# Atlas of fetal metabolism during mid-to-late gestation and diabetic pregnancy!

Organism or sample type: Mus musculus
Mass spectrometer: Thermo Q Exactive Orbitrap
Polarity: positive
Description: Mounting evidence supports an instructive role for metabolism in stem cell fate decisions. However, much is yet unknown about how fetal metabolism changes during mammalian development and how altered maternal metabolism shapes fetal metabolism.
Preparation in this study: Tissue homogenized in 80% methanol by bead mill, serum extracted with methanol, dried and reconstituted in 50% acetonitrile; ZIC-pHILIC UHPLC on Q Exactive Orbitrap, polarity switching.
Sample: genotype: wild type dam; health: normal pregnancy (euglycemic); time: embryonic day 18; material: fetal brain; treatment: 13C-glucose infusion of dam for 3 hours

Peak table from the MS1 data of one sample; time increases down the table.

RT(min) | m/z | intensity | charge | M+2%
12.32 | 310.0864 | 1.5e4 | - | -
12.32 | 215.1023 | 1.4e4 | - | -
12.32 | 118.0726 | 9.0e3 | - | -
12.38 | 212.1288 | 1.4e5 | - | -
12.38 | 322.2288 | 1.3e5 | - | -
12.38 | 322.0606 | 1.2e5 | - | -
12.38 | 212.0553 | 1.2e5 | - | -
12.38 | 286.0552 | 1.2e5 | 1 | -
12.38 | 981.2408 | 1.1e5 | 1 | -
12.38 | 397.1080 | 1.0e5 | - | -
12.38 | 258.0603 | 9.7e4 | - | -
12.38 | 276.1952 | 8.3e4 | - | -
12.38 | 401.0492 | 7.1e4 | - | -
12.38 | 213.0939 | 6.8e4 | - | -
12.38 | 322.0058 | 5.8e4 | - | -
12.38 | 73.3519 | 5.3e4 | - | -
12.38 | 130.0497 | 5.0e4 | - | -
12.38 | 322.0505 | 5.0e4 | - | -
12.38 | 876.2141 | 5.0e4 | 1 | -
12.38 | 80.5182 | 4.0e4 | - | -
12.38 | 212.0811 | 4.0e4 | - | -
12.38 | 313.1750 | 4.0e4 | - | -
12.38 | 74.0140 | 3.9e4 | - | -
12.38 | 240.0498 | 3.2e4 | - | -
12.38 | 629.1588 | 3.2e4 | - | -
12.38 | 400.0528 | 2.7e4 | - | -
12.38 | 441.1342 | 2.6e4 | - | -
12.38 | 322.1534 | 2.6e4 | - | -
12.38 | 327.0929 | 2.6e4 | - | -
12.38 | 621.6931 | 2.0e4 | - | -
12.38 | 582.1891 | 2.0e4 | - | -
12.38 | 166.0496 | 1.8e4 | - | -
12.38 | 463.0947 | 1.4e4 | - | -
12.38 | 422.0353 | 1.3e4 | - | -
12.38 | 104.0826 | 1.2e4 | - | -
12.38 | 283.2818 | 1.1e4 | - | -
12.38 | 198.1233 | 1.0e4 | - | -
12.38 | 202.1070 | 9.0e3 | - | -
12.43 | 212.1755 | 1.3e5 | - | -
12.43 | 385.0720 | 1.2e5 | 1 | 16
